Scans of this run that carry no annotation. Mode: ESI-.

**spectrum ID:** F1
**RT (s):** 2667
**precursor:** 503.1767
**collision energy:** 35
457.1993: 100
371.2314: 87
160.9939: 6
233.1422: 2

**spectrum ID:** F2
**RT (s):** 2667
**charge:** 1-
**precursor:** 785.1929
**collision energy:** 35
623.2526: 100
624.2517: 67
665.1966: 3

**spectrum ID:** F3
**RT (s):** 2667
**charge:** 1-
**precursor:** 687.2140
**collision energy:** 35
543.2850: 100
585.3058: 20
625.3728: 4

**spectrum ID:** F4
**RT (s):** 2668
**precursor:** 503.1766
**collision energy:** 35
457.1915: 100
371.3362: 70
160.9874: 3

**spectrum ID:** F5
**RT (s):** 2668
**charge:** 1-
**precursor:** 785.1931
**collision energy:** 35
623.2270: 100
624.2612: 46
665.4244: 2

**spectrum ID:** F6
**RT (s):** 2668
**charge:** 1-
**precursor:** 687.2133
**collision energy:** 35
543.2820: 100
585.3448: 21
625.3013: 4

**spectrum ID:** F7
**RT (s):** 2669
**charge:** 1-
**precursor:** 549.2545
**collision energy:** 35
505.3657: 100
504.4816: 10
503.3314: 7
507.2075: 6
533.3749: 5
389.4081: 4

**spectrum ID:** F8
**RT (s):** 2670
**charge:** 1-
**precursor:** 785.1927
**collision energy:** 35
623.2267: 100
624.3264: 33

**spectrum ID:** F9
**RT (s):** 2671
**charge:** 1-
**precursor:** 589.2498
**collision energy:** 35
571.3235: 100
479.3403: 51
493.3469: 38
529.3267: 18
283.0405: 7
192.9922: 6
553.4522: 5
251.2436: 5
417.2468: 4
572.3531: 3
491.3947: 3
559.3975: 3
570.2722: 3
422.1107: 3
423.0353: 2
557.0549: 2
473.4706: 2
483.4009: 2

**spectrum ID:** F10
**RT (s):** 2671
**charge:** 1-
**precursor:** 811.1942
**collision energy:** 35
767.2986: 100

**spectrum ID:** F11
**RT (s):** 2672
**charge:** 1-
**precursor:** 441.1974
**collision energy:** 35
395.2691: 100

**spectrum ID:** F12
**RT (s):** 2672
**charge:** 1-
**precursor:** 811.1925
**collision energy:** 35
767.2553: 100

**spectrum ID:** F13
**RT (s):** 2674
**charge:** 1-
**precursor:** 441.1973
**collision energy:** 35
395.2260: 100

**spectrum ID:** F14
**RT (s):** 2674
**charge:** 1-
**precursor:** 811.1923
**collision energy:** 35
767.2696: 100

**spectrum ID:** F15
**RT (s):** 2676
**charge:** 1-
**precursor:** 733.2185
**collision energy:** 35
689.1792: 100
563.3428: 13
556.4951: 10
545.1996: 7
605.2346: 7
564.2634: 4
269.0474: 3
715.6614: 3
714.3314: 3
589.2870: 3
555.3917: 3
557.5904: 3
546.2203: 2
606.2637: 2

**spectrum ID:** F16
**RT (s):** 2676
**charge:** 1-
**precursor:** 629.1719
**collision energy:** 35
508.3654: 100
610.4808: 52
585.4231: 51
453.5054: 46
584.6442: 45
445.2516: 41
387.1503: 41
448.3152: 34
541.4063: 33
464.4165: 30
512.1844: 28
288.9172: 26
611.2747: 24
361.1815: 23
451.3073: 23
285.0694: 22
473.8580: 22
563.7407: 21
323.3948: 20
484.3823: 20
466.3407: 20
523.2051: 19
393.7910: 19
548.2353: 19
406.4031: 18
326.3184: 18
267.0414: 18
557.3485: 17

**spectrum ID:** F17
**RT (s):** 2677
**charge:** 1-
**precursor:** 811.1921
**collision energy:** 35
767.2589: 100
768.2648: 20

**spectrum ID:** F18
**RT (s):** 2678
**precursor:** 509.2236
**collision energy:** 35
463.2872: 100

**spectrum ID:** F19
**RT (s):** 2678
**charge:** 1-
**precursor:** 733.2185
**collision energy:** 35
689.3395: 100
556.5425: 13
688.7342: 11
563.2597: 11
545.2188: 10
555.8110: 8
605.3061: 6
715.4487: 5
564.1675: 4
606.2910: 3
546.2868: 3
714.4995: 3
269.2195: 3
570.3724: 3
557.3674: 2
589.3900: 2
615.4979: 2

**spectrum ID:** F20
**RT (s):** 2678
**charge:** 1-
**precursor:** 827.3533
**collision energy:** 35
782.2911: 100
783.3657: 95
809.4202: 66
501.3500: 64
387.1020: 64
433.1834: 63
741.3471: 56
736.1537: 51
663.5859: 44
650.1909: 31
647.4324: 29
582.1705: 29
395.2196: 29
587.9095: 26
737.1942: 25
691.4791: 21
740.1941: 20
766.3038: 20
646.4227: 20
791.3043: 20
621.9336: 19
808.2210: 18
746.2587: 17
661.4278: 17
739.3246: 16
729.0801: 15
664.3405: 13
794.6534: 13

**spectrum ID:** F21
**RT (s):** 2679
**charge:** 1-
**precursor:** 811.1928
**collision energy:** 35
767.2712: 100
768.2718: 4

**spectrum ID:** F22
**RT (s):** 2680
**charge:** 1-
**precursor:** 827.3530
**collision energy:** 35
386.9726: 100
809.2016: 97
433.2552: 87
783.3747: 87
736.3751: 61
782.5202: 55
501.2113: 46
739.3084: 21
492.2290: 20
741.5468: 20
808.0971: 19
581.1291: 18
704.4837: 18
695.6548: 18
659.4249: 17
684.6710: 16
731.3170: 16
327.2759: 15
777.3356: 15
719.3501: 15
345.1921: 15
651.4180: 15
678.1522: 14
776.4920: 14
343.3389: 13
710.2521: 13
737.3219: 13
485.3039: 12

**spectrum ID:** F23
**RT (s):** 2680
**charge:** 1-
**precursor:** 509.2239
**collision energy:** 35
463.2760: 100

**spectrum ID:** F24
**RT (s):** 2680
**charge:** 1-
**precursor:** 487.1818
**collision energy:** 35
443.1650: 100
469.3877: 95
427.3697: 59
468.7311: 32
441.4278: 31
174.9857: 27
440.4612: 25
173.1823: 20
157.0370: 18
425.2822: 13
369.2216: 11
401.4904: 9
407.2948: 7
451.2841: 7
362.7119: 6
426.4027: 6
187.1443: 6
387.2155: 5
341.3504: 5
258.1470: 4
424.2292: 4
214.8672: 4
155.0981: 4
429.1712: 4
368.0658: 3
308.0944: 3
143.0725: 3
355.2510: 3

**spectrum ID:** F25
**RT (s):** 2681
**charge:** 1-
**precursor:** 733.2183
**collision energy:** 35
689.2725: 100
556.4450: 11
563.2906: 9
555.5429: 8
714.7167: 8
564.1751: 7
545.1354: 7
546.3246: 6
715.4753: 5
701.3284: 5
557.5120: 5
605.2889: 4
339.3543: 4
590.2389: 4
612.2525: 3
606.4507: 3
571.3979: 3
686.2426: 2
346.9352: 2
613.6559: 2
673.3821: 2
589.3226: 2
671.6454: 2
697.3842: 2
607.1797: 2

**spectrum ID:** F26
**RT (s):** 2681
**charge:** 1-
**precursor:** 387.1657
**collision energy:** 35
327.1036: 100
345.1386: 72
225.0935: 70
183.1383: 22
181.1606: 17
207.1162: 7
267.0091: 3
202.9926: 3
160.9674: 3

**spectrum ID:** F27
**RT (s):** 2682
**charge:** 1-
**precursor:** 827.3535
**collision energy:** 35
782.7656: 100
387.1459: 100
501.2363: 68
783.4080: 58
736.3351: 57
809.4290: 56
741.6456: 45
581.2735: 42
651.4926: 41
808.1392: 39
707.4625: 36
433.1096: 36
470.0816: 33
629.3458: 31
789.3990: 30
457.1922: 29
475.3601: 27
647.4766: 27
663.3220: 26
781.2811: 25
642.4827: 25
665.5295: 25
767.6259: 24
618.5655: 22
430.8228: 21
737.3294: 17
738.6544: 15
780.4999: 15

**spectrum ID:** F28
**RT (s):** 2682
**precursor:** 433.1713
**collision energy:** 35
387.1845: 100
270.0909: 11
271.1369: 8
269.0442: 8
395.3217: 5

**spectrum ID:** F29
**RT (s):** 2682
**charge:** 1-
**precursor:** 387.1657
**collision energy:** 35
327.2227: 100
345.1586: 63
225.0595: 56
183.1162: 28
181.1447: 11
203.0498: 3
207.1343: 2

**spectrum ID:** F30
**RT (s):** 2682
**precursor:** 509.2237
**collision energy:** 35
463.3445: 100
491.3964: 20
377.3152: 7
449.0277: 7
329.2830: 7
437.3137: 6
419.1589: 3

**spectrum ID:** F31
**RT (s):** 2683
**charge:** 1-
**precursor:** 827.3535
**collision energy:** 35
784.3193: 100
652.3357: 89
809.5765: 62
651.4534: 51
741.6174: 51
748.9590: 49
696.3672: 42
301.2958: 41
664.2314: 28
646.2888: 25
750.3125: 25
387.1122: 25
662.0237: 25
719.2664: 23
711.6202: 23
737.6648: 22
807.3683: 22
396.3737: 19
738.3660: 18
416.4220: 18
796.3182: 17
742.3544: 17
564.2989: 17
357.2138: 16
505.4337: 16
764.1786: 15
707.0936: 15
688.8055: 14

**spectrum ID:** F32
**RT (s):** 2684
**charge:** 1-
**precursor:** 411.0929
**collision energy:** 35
241.0439: 100
367.1338: 73
242.0533: 66
242.9887: 52
369.2039: 14
152.9448: 12
381.2795: 11
397.4558: 10
309.2478: 8
259.0418: 7
160.8317: 6
196.9192: 5
392.3608: 5
201.9686: 4
352.9631: 4
258.1178: 3
365.3653: 2

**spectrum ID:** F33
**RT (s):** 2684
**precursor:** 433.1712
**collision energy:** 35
387.1053: 100
270.2592: 10
269.1887: 6
271.2166: 3

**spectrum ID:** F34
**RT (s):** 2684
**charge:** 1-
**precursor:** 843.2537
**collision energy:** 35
825.4953: 100
824.3929: 54
410.8969: 40
798.1893: 34
367.2320: 32
501.2152: 29
757.3653: 25
799.4653: 22
665.5911: 18
667.5350: 16
666.5760: 14
767.4692: 13
782.0870: 12
639.2486: 11
710.2444: 11
433.2345: 10
664.5602: 10
708.4119: 10
505.3458: 9
741.4318: 9
766.4462: 8
551.1082: 8
457.4193: 8
649.6823: 8
765.5357: 8
655.4764: 8
595.2150: 7
754.3474: 7

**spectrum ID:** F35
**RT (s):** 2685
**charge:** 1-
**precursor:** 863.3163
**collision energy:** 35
387.2370: 100
819.2952: 16
844.5226: 15
818.4943: 14
327.1435: 13
345.3259: 8
775.3480: 7
801.6669: 6
776.1112: 6
431.3136: 5
689.3726: 5
539.3440: 4
687.3453: 4
614.6004: 4
411.0540: 4
777.3923: 4
816.8050: 4
730.6761: 3
743.4379: 3
347.3924: 3
686.3987: 3
266.1848: 3
403.1577: 3
719.5539: 3
449.7877: 3
665.3071: 3
845.2238: 2
791.6463: 2

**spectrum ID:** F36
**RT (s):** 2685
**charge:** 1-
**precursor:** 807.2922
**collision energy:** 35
763.4672: 100
771.3442: 73
631.3085: 65
775.4193: 62
677.2812: 48
789.4952: 46
587.2309: 30
645.2605: 25
473.1594: 25
774.6960: 22
721.3608: 22
691.6184: 21
745.2818: 19
719.4073: 19
633.1856: 18
441.1559: 18
411.1613: 16
716.3672: 16
565.2498: 16
554.3344: 14
797.5497: 14
753.6131: 14
641.2681: 13
349.3441: 13
747.1644: 13
269.1721: 13
687.2652: 12
630.5394: 12

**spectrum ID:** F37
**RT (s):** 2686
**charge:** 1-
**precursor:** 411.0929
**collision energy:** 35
367.1348: 100

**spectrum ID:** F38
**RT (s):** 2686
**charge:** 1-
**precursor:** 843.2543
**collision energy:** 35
824.4684: 100
825.5838: 92
410.9841: 52
667.5421: 41
367.0976: 34
799.3522: 32
798.4620: 28
663.5847: 24
806.9103: 24
757.5281: 19
665.3447: 15
485.2142: 15
823.7650: 15
803.3104: 14
664.5381: 14
807.8112: 13
343.3870: 12
369.2797: 11
755.4902: 11
681.5513: 11
387.2329: 11
782.7262: 10
666.4417: 9
675.3712: 9
753.1968: 9
433.1176: 9
783.5191: 9
747.4877: 9

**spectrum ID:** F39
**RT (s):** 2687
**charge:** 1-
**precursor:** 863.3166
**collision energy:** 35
387.1751: 100
327.2892: 14
819.3366: 13
431.1696: 12
844.4847: 12
818.5345: 9
775.0656: 8
367.2679: 6
345.2517: 5
686.0905: 5
776.0128: 5
777.6233: 5
451.1112: 4
597.5826: 4
776.9084: 3
683.5982: 3
831.6817: 3
429.7283: 2
269.2275: 2
773.4766: 2
418.0967: 2

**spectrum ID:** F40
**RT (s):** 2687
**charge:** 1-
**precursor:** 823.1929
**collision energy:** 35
411.0242: 100
367.1570: 49
779.4722: 49
778.3420: 17
733.4821: 13
675.2175: 11
519.2387: 11
805.3878: 11
661.3807: 10
647.0419: 9
547.3039: 9
751.4302: 8
791.1596: 8
644.5900: 8
763.3209: 7
529.2258: 5
804.4590: 5
343.1100: 5
619.2794: 4
789.3864: 4
672.7596: 4
660.4492: 4
629.4861: 4
761.4262: 4
742.6374: 4
737.2366: 4
638.6062: 4
608.4298: 3

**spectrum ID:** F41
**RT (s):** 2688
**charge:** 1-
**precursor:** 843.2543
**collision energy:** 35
825.5160: 100
367.2066: 36
824.3392: 35
411.0632: 27
667.6027: 26
799.3091: 10
798.3144: 10
807.8087: 9
660.6544: 8
757.2471: 7
783.4506: 6
425.2621: 6
699.7134: 6
666.5616: 5
665.9396: 5
753.3276: 4
371.1916: 4
456.0323: 4
501.1684: 4
810.1994: 4
695.4896: 4
430.3250: 4
545.3807: 4
711.4669: 4
755.5165: 4
579.2270: 3
812.1672: 3
475.2502: 3

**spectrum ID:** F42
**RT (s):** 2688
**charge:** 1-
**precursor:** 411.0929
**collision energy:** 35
367.1391: 100

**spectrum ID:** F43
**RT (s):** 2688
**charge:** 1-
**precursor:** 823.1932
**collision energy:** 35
367.1853: 100
411.0204: 84
778.4104: 52
779.3343: 37
790.1970: 24
617.5845: 12
805.4099: 11
804.4161: 10
791.3913: 9
703.0152: 7
619.0979: 7
641.1085: 5
646.6686: 4
348.3204: 4
692.7375: 4
519.1844: 4
643.2225: 4
761.7418: 4
786.4506: 4
736.4476: 4
547.1575: 3
630.7808: 3
309.0965: 3
661.1319: 3
698.3798: 3
315.1116: 3
765.7108: 3
800.7299: 3

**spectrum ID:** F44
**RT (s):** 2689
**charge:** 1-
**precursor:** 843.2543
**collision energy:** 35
825.5029: 100
410.8367: 37
826.4608: 32
667.4960: 21
367.0656: 21
807.4850: 17
668.6850: 16
681.6155: 15
665.6379: 12
757.6824: 10
799.1910: 9
649.4665: 7
777.3738: 6
505.4835: 6
698.2792: 6
639.8278: 5
514.4152: 5
614.5016: 5
579.2377: 4
433.2323: 4
782.7155: 4
800.3912: 4
527.5933: 4
742.3707: 3
813.4528: 3
717.5878: 3
683.0070: 3
737.3995: 3

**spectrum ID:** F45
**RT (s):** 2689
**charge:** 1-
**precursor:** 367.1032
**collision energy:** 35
119.0404: 100
163.0188: 80
116.9436: 4

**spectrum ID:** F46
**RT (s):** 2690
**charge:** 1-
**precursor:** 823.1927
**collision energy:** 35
778.3671: 100
367.1686: 26
411.0819: 19
805.7176: 11
733.4478: 11
643.5662: 10
779.3036: 9
431.3091: 9
769.5633: 7
401.4001: 7
746.6718: 6
750.7321: 6
718.2259: 5
791.3329: 5
675.4028: 5
803.9445: 5
700.6344: 5
429.1615: 5
701.2847: 4
426.2974: 4
744.3171: 4
602.7446: 4
607.5148: 4
600.3101: 3
708.4222: 3
703.0830: 3
677.6242: 3
773.4504: 3

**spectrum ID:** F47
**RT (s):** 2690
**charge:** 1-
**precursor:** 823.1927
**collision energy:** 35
563.2986: 100
779.3206: 65
780.3879: 65
410.7909: 58
738.3876: 49
805.6675: 44
269.1244: 37
806.4937: 32
733.5605: 30
661.4112: 28
647.1888: 27
545.2888: 25
644.4875: 25
554.5926: 23
404.0910: 21
764.3149: 19
763.4492: 16
683.2376: 16
557.1830: 15
788.6658: 15
520.4354: 14
645.4151: 13
724.5282: 13
310.7350: 13
792.0906: 12
625.6423: 12
466.3873: 12
547.3269: 12

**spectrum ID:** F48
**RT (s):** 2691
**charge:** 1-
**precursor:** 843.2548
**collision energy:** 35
825.5722: 100
826.5303: 47
667.5760: 24
504.9308: 18
781.5389: 14
505.5462: 14
665.6097: 14
487.6622: 12
698.5101: 12
663.4016: 10
800.2667: 9
334.0172: 8
666.6988: 8
664.9247: 6
668.4620: 6
601.3559: 6
783.3159: 5
824.4163: 5
639.3273: 5
757.1649: 5
738.3396: 5
656.4995: 5
742.3494: 5
772.0790: 5
799.3563: 5
379.1605: 4
681.4405: 4
683.2825: 3

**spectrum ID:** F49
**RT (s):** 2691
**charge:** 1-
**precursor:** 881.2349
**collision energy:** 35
863.5200: 100
837.3663: 94
836.5750: 78
399.2066: 57
794.3088: 54
845.4711: 49
795.3474: 43
719.3435: 43
793.0144: 35
750.9834: 30
571.4594: 29
675.3060: 27
791.3802: 26
520.1644: 22
417.3011: 18
481.4471: 18
492.4811: 18
862.3862: 17
749.4984: 16
705.6328: 16
831.5016: 14
632.5877: 14
737.3337: 14
448.0184: 13
789.5551: 13
693.3129: 12
704.6285: 12
497.4908: 11

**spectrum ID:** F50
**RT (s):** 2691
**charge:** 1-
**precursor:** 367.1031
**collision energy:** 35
119.0156: 100
163.0379: 66

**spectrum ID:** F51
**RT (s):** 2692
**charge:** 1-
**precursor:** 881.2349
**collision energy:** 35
836.4604: 100
837.1052: 68
795.0882: 65
862.3957: 63
793.2336: 62
481.4802: 61
863.0764: 58
705.4975: 54
863.7199: 50
587.1602: 40
864.9293: 40
794.1876: 36
704.6254: 29
417.3523: 25
749.2399: 25
393.3538: 24
751.2644: 19
308.9694: 19
733.2894: 19
525.3635: 18
803.3568: 18
744.8583: 18
368.1870: 18
671.8973: 16
278.2987: 16
585.1019: 16
675.2175: 15
718.1221: 13

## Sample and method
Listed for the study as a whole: Petroselinum crispum, blank sample
Acquired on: LTQ-FT (Thermo Fisher Scientific)
Sample: tissue: shoot; treatment: cultivation shelf grown; organism: Petroselinum crispum; cultivar: Paramount
Project: LC-MS analysis of parsley
